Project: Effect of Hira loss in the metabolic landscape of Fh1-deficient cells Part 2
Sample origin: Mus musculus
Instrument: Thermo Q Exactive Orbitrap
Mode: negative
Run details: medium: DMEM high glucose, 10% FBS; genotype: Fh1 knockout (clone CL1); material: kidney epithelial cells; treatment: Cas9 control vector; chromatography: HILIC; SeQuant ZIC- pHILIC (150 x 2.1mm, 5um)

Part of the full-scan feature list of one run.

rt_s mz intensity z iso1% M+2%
675 153.072 1.0e5 - - -
675 576.213 9.5e4 - - -
675 221.067 9.4e4 - - -
676 291.084 9.3e5 1 13 -
676 329.031 6.4e5 - - -
676 115.004 5.0e5 - - -
676 766.109 3.7e5 1 25 -
676 681.229 1.3e5 - - -
676 610.192 1.1e5 - - -
676 133.027 1.1e5 - - -
676 169.123 1.0e5 - - -
676 313.053 9.9e4 - - -
676 182.050 8.8e4 - - -
678 449.108 2.3e5 - - -
678 349.121 2.2e5 - - -
678 164.012 2.0e5 - - -
678 315.096 1.9e5 - - -
678 272.054 1.4e5 - - -
678 383.052 1.3e5 - - -
679 98.025 8.4e5 - - -
679 306.136 1.1e5 - - -
679 93.018 8.5e4 - - -
679 132.037 8.2e4 - - -
680 423.031 2.2e5 - - -
680 890.309 1.1e5 - - -
681 474.147 3.5e5 1 19 -
681 143.035 2.8e5 - - -
681 707.242 2.4e5 1 32 -
681 213.017 1.3e5 - - -
682 174.041 8.4e5 1 7 -
682 101.024 6.9e5 1 5 -
682 524.175 3.8e5 1 22 -
682 343.091 3.5e5 - - -
682 196.073 2.6e5 - - -
682 71.014 1.5e5 - - -
682 580.123 1.3e5 - - -
682 456.105 1.1e5 - - -
684 341.109 1.2e6 1 14 4
684 98.025 8.3e5 - - -
684 162.049 1.2e5 - - -
684 831.261 1.0e5 - - -
684 488.163 9.7e4 - - -
684 468.130 8.9e4 - - -
685 243.099 1.0e6 1 12 -
685 112.040 4.2e5 - - -
685 283.105 1.9e5 - - -
685 334.126 1.3e5 - - -
685 615.155 1.1e5 - - -
685 219.164 1.1e5 - - -
686 439.086 9.7e4 - - -
686 683.226 9.2e4 - - -
686 377.086 8.8e4 - - -
687 217.083 9.1e5 1 8 5
687 115.040 5.7e5 1 7 -
687 404.105 2.5e5 - - -
687 511.125 1.8e5 - - -
687 243.049 1.6e5 - - -
687 546.158 9.0e4 - - -
687 219.184 8.7e4 - - -
689 382.101 7.4e5 1 18 -
690 247.094 8.8e5 1 11 -
690 144.975 8.8e4 - - -
690 194.082 8.1e4 - - -
691 532.135 3.4e5 1 26 -
691 173.009 3.1e5 - - -
691 111.009 1.6e5 - - -
691 635.143 8.2e4 - - -
692 74.025 2.8e5 - - -
692 283.099 8.9e4 - - -
694 98.025 8.6e5 - - -
694 363.099 3.6e5 1 12 -
694 269.089 2.6e5 - - -
694 134.895 9.0e4 - - -
694 166.023 8.8e4 - - -
694 305.080 8.1e4 - - -
695 146.028 2.6e5 - - -
695 243.028 1.6e5 1 20 -
695 224.023 1.4e5 - - -
695 192.014 1.4e5 - - -
695 135.051 1.1e5 - - -
695 249.985 1.0e5 - - -
695 84.046 8.6e4 - - -
696 346.056 5.4e5 - - -
696 100.986 2.8e5 - - -
696 354.073 2.3e5 - - -
696 280.104 2.2e5 - - -
696 381.044 2.2e5 - - -
696 86.025 1.6e5 - - -
696 513.123 1.3e5 - - -
696 148.044 1.1e5 - - -
696 349.027 8.5e4 - - -
697 343.020 7.5e5 1 8 -
697 291.084 4.8e5 - - -
697 192.988 2.5e5 - - -
697 109.041 1.3e5 - - -
697 452.118 1.1e5 - - -
697 219.165 1.1e5 - - -
699 352.997 1.1e6 1 11 55
699 487.100 4.0e5 1 16 -
699 356.993 3.7e5 - - -
699 382.095 1.3e5 - - -
699 500.073 1.2e5 - - -
699 409.139 1.2e5 - - -
699 365.002 8.7e4 - - -
699 270.932 8.1e4 - - -
700 87.009 8.2e5 - - -
700 90.971 1.5e5 - - -
700 157.014 1.3e5 - - -
700 175.995 1.1e5 - - -
701 166.015 4.4e5 - - -
701 122.025 3.1e5 - - -
701 113.025 2.3e5 - - -
701 212.963 1.1e5 - - -
701 206.047 9.7e4 - - -
703 167.997 7.6e5 - - -
703 103.999 5.5e5 - - -
703 248.984 5.3e5 - - -
703 370.082 3.0e5 - - -
703 241.145 1.3e5 - - -
703 94.030 1.3e5 - - -
703 373.053 1.1e5 - - -
703 243.099 9.2e4 - - -
703 135.971 9.1e4 - - -
704 145.062 1.1e6 1 8 -
704 99.009 9.2e5 1 5 -
704 132.030 8.4e5 - - -
704 351.070 7.6e5 1 11 -
704 284.099 2.5e5 - - -
704 298.115 1.7e5 - - -
704 253.050 1.6e5 - - -
704 194.906 1.6e5 - - -
704 350.041 1.5e5 - - -
704 382.102 1.4e5 - - -
704 217.083 1.2e5 - - -
704 244.119 1.2e5 - - -
704 331.072 1.0e5 - - -
704 201.077 1.0e5 - - -
704 216.088 8.6e4 - - -
705 349.162 7.6e5 1 15 -
705 84.009 7.5e5 - - -
705 417.188 7.4e5 1 24 -
705 154.062 7.3e5 - - -
705 258.982 6.2e5 - - -
705 101.024 4.5e5 - - -
705 229.012 4.5e5 - - -
705 116.929 4.3e5 - - -
705 325.126 4.2e5 - - -
705 124.007 3.1e5 - - -
705 390.145 2.8e5 - - -
705 188.093 2.7e5 - - -
705 239.017 2.0e5 - - -
705 282.034 1.8e5 - - -
705 273.157 1.6e5 - - -
705 141.019 1.5e5 - - -
705 159.030 1.4e5 - - -
705 95.976 1.2e5 - - -
705 228.049 1.1e5 - - -
705 465.198 9.7e4 - - -
705 306.021 9.4e4 - - -
705 214.049 9.2e4 - - -
705 245.033 9.1e4 - - -
706 328.059 1.2e6 1 14 7
706 366.109 9.5e5 - - -
706 201.038 8.9e5 - - -
706 242.052 7.1e5 - - -
706 283.030 7.1e5 - - -
706 260.980 6.5e5 - - -
706 239.077 5.6e5 - - -
706 300.049 4.4e5 - - -
706 225.062 3.7e5 - - -
706 547.169 3.4e5 - - -
706 263.039 3.0e5 - - -
706 249.055 3.0e5 - - -
706 558.065 2.6e5 - - -
706 299.015 2.3e5 - - -
706 362.123 2.2e5 - - -
706 78.919 2.1e5 - - -
706 171.041 2.0e5 - - -
706 361.008 1.6e5 - - -
706 260.136 1.5e5 - - -
706 241.031 1.5e5 - - -
706 219.036 1.4e5 - - -
706 517.165 1.4e5 - - -
706 539.147 1.4e5 - - -
706 177.040 1.4e5 - - -
706 310.130 1.3e5 - - -
706 170.082 1.2e5 - - -
706 293.087 1.2e5 - - -
706 246.017 1.2e5 - - -
706 158.082 1.2e5 - - -
706 409.177 1.2e5 - - -
706 211.001 1.0e5 - - -
706 136.044 9.3e4 - - -
706 242.104 9.3e4 - - -
708 274.105 1.0e6 1 10 -
708 129.019 1.0e6 - - -
708 408.078 3.6e5 - - -
708 125.024 2.6e5 - - -
708 133.014 2.4e5 - - -
708 232.130 2.2e5 - - -
708 80.917 1.9e5 - - -
708 260.089 1.7e5 - - -
708 245.028 1.6e5 - - -
708 204.051 1.5e5 - - -
708 308.058 1.5e5 - - -
708 404.054 1.5e5 - - -
708 219.049 1.4e5 - - -
708 235.014 1.4e5 - - -
708 223.028 1.3e5 - - -
708 381.102 1.3e5 - - -
708 290.100 1.3e5 - - -
708 374.157 1.2e5 - - -
708 511.107 1.1e5 - - -
708 439.087 1.0e5 - - -
708 139.001 8.5e4 - - -
709 78.959 8.7e5 - - -
709 174.947 4.9e5 - - -
709 278.981 4.1e5 - - -
709 183.974 3.5e5 - - -
709 335.079 3.4e5 - - -
709 139.007 2.6e5 - - -
709 103.040 2.4e5 - - -
709 259.023 2.4e5 - - -
709 373.000 1.8e5 - - -
709 394.067 1.6e5 - - -
709 185.057 1.5e5 - - -
709 261.008 1.5e5 - - -
709 324.946 1.4e5 - - -
709 380.079 1.4e5 - - -
710 341.005 1.0e6 - - -
710 201.017 5.5e5 - - -
710 363.034 5.5e5 - - -
710 101.024 4.5e5 - - -
710 228.957 4.4e5 - - -
710 266.968 4.0e5 - - -
710 360.017 3.0e5 - - -
710 493.027 2.7e5 - - -
710 407.123 2.6e5 - - -
710 117.025 2.5e5 - - -
710 811.124 1.2e5 - - -
710 371.037 1.2e5 - - -
710 248.965 1.0e5 - - -
711 398.956 1.1e6 1 9 -
711 268.916 6.6e5 - - -
711 357.000 5.9e5 - - -
711 96.960 4.6e5 - - -
711 508.987 3.6e5 - - -
711 483.043 3.6e5 - - -
711 317.028 2.9e5 - - -
711 371.015 2.6e5 - - -
711 291.084 2.4e5 - - -
711 416.967 2.0e5 - - -
711 380.945 1.8e5 - - -
711 709.176 1.8e5 1 36 -
711 839.145 1.6e5 - - -
711 412.074 1.3e5 - - -
711 149.097 9.6e4 - - -
711 365.050 9.2e4 - - -
711 163.025 9.1e4 - - -
713 87.009 4.8e5 - - -
713 103.004 3.1e5 - - -
713 776.075 2.0e5 - - -
713 266.959 2.0e5 - - -
713 380.027 1.6e5 - - -
713 421.117 8.6e4 - - -
714 303.036 3.2e5 - - -
714 817.113 2.4e5 - - -
714 151.522 1.9e5 - - -
714 192.018 1.5e5 - - -
714 639.048 8.0e4 - - -
715 684.053 1.9e5 1 36 -
715 839.094 1.8e5 - - -
715 232.010 1.4e5 - - -
715 243.027 1.4e5 - - -
715 789.141 1.3e5 - - -
715 517.113 1.2e5 - - -
715 628.559 1.0e5 - - -
715 100.004 9.6e4 - - -
715 94.993 9.1e4 - - -
715 421.065 8.2e4 - - -
716 650.040 1.8e5 - - -
716 817.162 1.3e5 - - -
716 322.045 1.2e5 - - -
716 644.029 1.1e5 - - -
716 839.146 9.8e4 - - -
718 135.082 1.5e5 - - -
718 149.044 8.2e4 - - -
719 315.013 2.0e5 - - -
719 194.997 1.5e5 - - -
719 202.120 1.3e5 - - -
719 726.034 1.3e5 - - -
719 192.023 8.4e4 - - -
720 399.010 1.9e5 - - -
720 166.996 9.6e4 - - -
721 84.009 7.4e5 - - -
721 172.025 1.6e5 - - -
721 635.122 9.9e4 - - -
723 260.089 6.2e5 - - -
723 233.078 5.9e5 - - -
723 536.096 2.6e5 - - -
723 448.005 2.3e5 - - -
723 375.034 2.1e5 - - -
723 306.989 1.8e5 - - -
723 195.051 1.6e5 - - -
723 219.187 1.1e5 - - -
723 230.126 8.8e4 - - -
724 347.040 3.9e5 1 10 -
724 140.012 3.1e5 - - -
724 219.062 1.6e5 - - -
724 177.041 8.9e4 - - -
725 459.032 2.3e5 - - -
725 259.022 1.0e5 - - -
726 200.986 9.7e5 - - -
726 96.009 4.9e5 - - -
726 502.030 1.5e5 - - -
726 117.056 1.2e5 - - -
728 231.027 3.8e5 - - -
729 523.998 8.0e5 - - -
729 194.982 2.8e5 - - -
730 791.321 6.4e5 - - -
730 431.036 4.2e5 - - -
731 216.928 9.8e5 - - -
731 151.040 5.0e5 - - -
731 840.309 4.8e5 - - -
731 880.786 4.7e5 - - -
731 504.012 3.2e5 - - -
731 73.233 3.1e5 - - -
731 608.837 2.6e5 - - -
731 432.856 9.8e4 - - -
733 782.809 8.8e5 - - -
733 134.943 3.1e5 - - -
733 412.869 2.9e5 - - -
734 308.058 9.9e5 - - -
734 404.054 9.4e5 - - -
734 194.972 8.0e5 - - -
734 97.974 8.0e5 - - -
734 132.946 6.2e5 - - -
734 236.903 5.6e5 - - -
734 406.034 4.3e5 - - -
734 78.955 3.1e5 - - -
734 194.927 3.1e5 - - -
734 91.996 1.1e5 - - -
735 176.929 7.6e5 - - -
735 96.976 4.7e5 - - -
735 742.333 4.1e5 - - -
735 198.918 3.0e5 - - -
735 514.822 2.6e5 - - -
735 96.892 2.2e5 - - -
735 213.186 2.2e5 - - -
736 251.165 2.7e5 - - -
736 194.967 2.6e5 - - -
736 219.102 2.6e5 - - -
737 161.045 3.2e5 - - -
737 80.965 3.1e5 - - -
737 221.060 2.8e5 - - -
737 178.051 2.4e5 - - -
737 490.881 2.1e5 - - -
737 96.955 2.0e5 - - -
737 398.886 2.0e5 - - -
737 621.976 1.7e5 - - -
739 98.967 5.2e5 - - -
739 96.996 4.4e5 - - -
739 71.014 3.7e5 - - -
739 415.846 1.7e5 - - -
740 214.071 1.4e5 - - -
741 96.997 3.0e5 - - -
741 114.989 2.1e5 - - -
741 155.071 1.2e5 - - -
743 230.991 3.7e5 - - -
743 88.004 3.4e5 - - -
743 297.047 2.4e5 - - -
743 103.040 1.5e5 - - -
743 82.030 1.3e5 - - -
743 322.045 1.3e5 - - -
743 274.141 1.2e5 - - -
744 534.805 2.1e5 - - -
744 104.035 1.4e5 - - -
744 99.009 1.3e5 - - -
745 357.000 1.1e6 1 6 -
745 231.015 9.3e5 - - -
746 87.009 7.6e5 - - -
746 203.067 2.8e5 - - -
746 256.236 1.8e5 - - -
746 445.054 1.3e5 - - -
748 115.040 5.4e5 - - -
748 114.991 3.3e5 - - -
748 261.038 1.9e5 - - -
748 118.952 1.5e5 - - -
748 436.828 1.2e5 - - -
748 112.986 1.2e5 - - -
749 127.015 3.0e5 - - -
749 513.823 2.3e5 - - -
749 93.019 1.5e5 - - -
749 359.015 1.4e5 - - -
749 96.944 1.1e5 - - -
749 144.067 1.1e5 - - -
749 170.090 8.5e4 - - -
750 610.800 9.7e5 1 11 -
750 608.837 4.5e5 - - -
750 130.095 1.3e5 - - -
